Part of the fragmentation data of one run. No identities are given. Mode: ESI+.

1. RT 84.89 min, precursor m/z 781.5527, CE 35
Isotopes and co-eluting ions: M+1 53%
intermediate (5–30 %):
764.123	754.527	747.589	577.127	299.290
dominant (> 30 %):
763.218	697.614	608.970	584.255	519.492

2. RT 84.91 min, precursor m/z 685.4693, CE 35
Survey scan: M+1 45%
minor (≤ 5 %):
620.479
intermediate (5–30 %):
666.562	611.280	523.734	430.179	429.058	342.261	341.070
dominant (> 30 %):
493.512	343.343

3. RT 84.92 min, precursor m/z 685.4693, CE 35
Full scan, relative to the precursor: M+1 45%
intermediate (5–30 %):
640.629
dominant (> 30 %):
677.455	668.576	532.490	524.348	515.275	494.584	493.373	355.294	343.220

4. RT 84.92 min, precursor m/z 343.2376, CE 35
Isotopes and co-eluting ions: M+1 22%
intermediate (5–30 %):
246.222	245.227	243.236	206.195	205.175	187.176	186.176
dominant (> 30 %):
327.249	285.279	244.240

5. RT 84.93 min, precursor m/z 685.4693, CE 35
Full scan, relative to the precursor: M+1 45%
intermediate (5–30 %):
659.526	526.039	516.167	510.659	485.986	482.374	266.169
dominant (> 30 %):
669.447	668.399	343.253

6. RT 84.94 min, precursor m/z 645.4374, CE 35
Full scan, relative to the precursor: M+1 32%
intermediate (5–30 %):
617.098	586.467	549.372	507.587	489.443	479.096
dominant (> 30 %):
627.479	626.515	263.179	245.116

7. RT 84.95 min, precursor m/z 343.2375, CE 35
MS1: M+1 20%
intermediate (5–30 %):
246.192	245.189	243.247	206.161	205.199	187.214	186.195
dominant (> 30 %):
327.260	285.265	244.234

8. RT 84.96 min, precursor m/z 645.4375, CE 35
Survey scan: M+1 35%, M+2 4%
intermediate (5–30 %):
586.751	582.239	549.675	498.190	322.892	293.311	197.137
dominant (> 30 %):
627.474	626.812	263.306

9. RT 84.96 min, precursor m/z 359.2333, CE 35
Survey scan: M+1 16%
intermediate (5–30 %):
340.665	330.676	324.346	314.371	300.264	298.968	193.127
dominant (> 30 %):
342.329	341.399	331.348

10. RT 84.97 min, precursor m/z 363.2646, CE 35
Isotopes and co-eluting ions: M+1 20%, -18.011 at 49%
intermediate (5–30 %):
345.386	343.254	328.392	314.338	303.327	247.287
dominant (> 30 %):
346.373	344.424	331.309	320.285

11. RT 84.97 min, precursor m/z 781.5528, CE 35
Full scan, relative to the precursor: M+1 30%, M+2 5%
intermediate (5–30 %):
747.652	735.251	709.844	643.874	593.789	376.444	343.335
dominant (> 30 %):
763.597	577.432	439.392

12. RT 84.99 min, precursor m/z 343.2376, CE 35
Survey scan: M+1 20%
intermediate (5–30 %):
246.189	245.230	243.236	206.130	205.181	187.135	186.149
dominant (> 30 %):
327.246	285.281	244.215

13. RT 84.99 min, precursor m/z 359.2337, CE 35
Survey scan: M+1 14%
intermediate (5–30 %):
324.358	314.377	282.308	271.318	193.225
dominant (> 30 %):
342.308	341.291	331.303	300.130

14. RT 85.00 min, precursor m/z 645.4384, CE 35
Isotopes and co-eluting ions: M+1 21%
intermediate (5–30 %):
522.208	511.344	422.165	245.049
dominant (> 30 %):
628.600	627.500	586.651	507.256	474.174	263.237

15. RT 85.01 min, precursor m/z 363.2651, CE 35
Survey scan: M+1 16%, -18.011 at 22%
intermediate (5–30 %):
328.382	314.264	303.028	205.211
dominant (> 30 %):
346.404	345.303	344.288	343.331	331.336	320.230

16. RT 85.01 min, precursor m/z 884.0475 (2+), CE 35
intermediate (5–30 %):
866.638	865.493	847.485	840.388	765.304	724.834	706.917	577.115
dominant (> 30 %):
712.371	711.769

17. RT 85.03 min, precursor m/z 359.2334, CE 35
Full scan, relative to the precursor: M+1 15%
intermediate (5–30 %):
330.318	324.348	314.374	296.209	193.047
dominant (> 30 %):
342.303	341.293	331.377	300.345

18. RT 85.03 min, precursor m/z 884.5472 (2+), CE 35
intermediate (5–30 %):
866.399	852.350	848.642	755.211	750.451	737.441	577.584	535.658	288.046
dominant (> 30 %):
713.048

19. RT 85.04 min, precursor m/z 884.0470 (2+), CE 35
minor (≤ 5 %):
840.404	700.472
intermediate (5–30 %):
865.583	851.519	847.566	827.524	754.520	725.424	540.726
dominant (> 30 %):
712.214

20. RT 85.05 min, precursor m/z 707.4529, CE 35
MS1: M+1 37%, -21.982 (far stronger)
minor (≤ 5 %):
533.346
intermediate (5–30 %):
536.456	534.189
dominant (> 30 %):
535.406	365.276

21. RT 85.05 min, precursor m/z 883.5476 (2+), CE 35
intermediate (5–30 %):
865.013	847.405	815.559	713.328	530.443
dominant (> 30 %):
859.977	837.260	689.137	641.509	249.267

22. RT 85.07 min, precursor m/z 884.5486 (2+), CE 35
minor (≤ 5 %):
620.384	544.932	538.201	438.072
intermediate (5–30 %):
825.675	764.048	737.469	542.015
dominant (> 30 %):
712.784	577.346

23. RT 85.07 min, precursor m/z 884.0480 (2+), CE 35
intermediate (5–30 %):
801.742	795.050	741.342	737.157	577.623	541.320	497.023
dominant (> 30 %):
712.255

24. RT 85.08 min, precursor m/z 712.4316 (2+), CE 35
dominant (> 30 %):
541.214

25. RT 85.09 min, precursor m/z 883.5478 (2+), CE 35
intermediate (5–30 %):
865.383	847.201	770.165	592.813	573.437	541.020	476.485	448.406	392.266
dominant (> 30 %):
711.775

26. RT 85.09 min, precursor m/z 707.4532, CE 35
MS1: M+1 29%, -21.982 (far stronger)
intermediate (5–30 %):
688.999	535.419	534.468	533.476
dominant (> 30 %):
365.305

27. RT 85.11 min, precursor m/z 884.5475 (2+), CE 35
intermediate (5–30 %):
866.676	865.909	840.509	545.204	541.446	498.468	475.272
dominant (> 30 %):
737.532	712.846	577.519

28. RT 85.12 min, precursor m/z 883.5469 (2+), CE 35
intermediate (5–30 %):
1041.945	855.343	851.385	738.626	602.616	551.569	540.851	382.823
dominant (> 30 %):
865.444	711.794

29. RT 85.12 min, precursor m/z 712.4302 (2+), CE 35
dominant (> 30 %):
541.235

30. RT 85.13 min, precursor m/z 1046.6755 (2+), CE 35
dominant (> 30 %):
1029.613	1028.544	921.491	898.357	887.382	803.136	704.590	684.566	648.272	350.136

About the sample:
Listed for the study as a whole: Petroselinum crispum, blank sample
MS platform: LTQ-FT (Thermo Fisher Scientific)
Sample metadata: treatment: cultivation shelf grown; tissue: root; cultivar: Paramount; organism: Petroselinum crispum
Dataset: LC-MS analysis of parsley
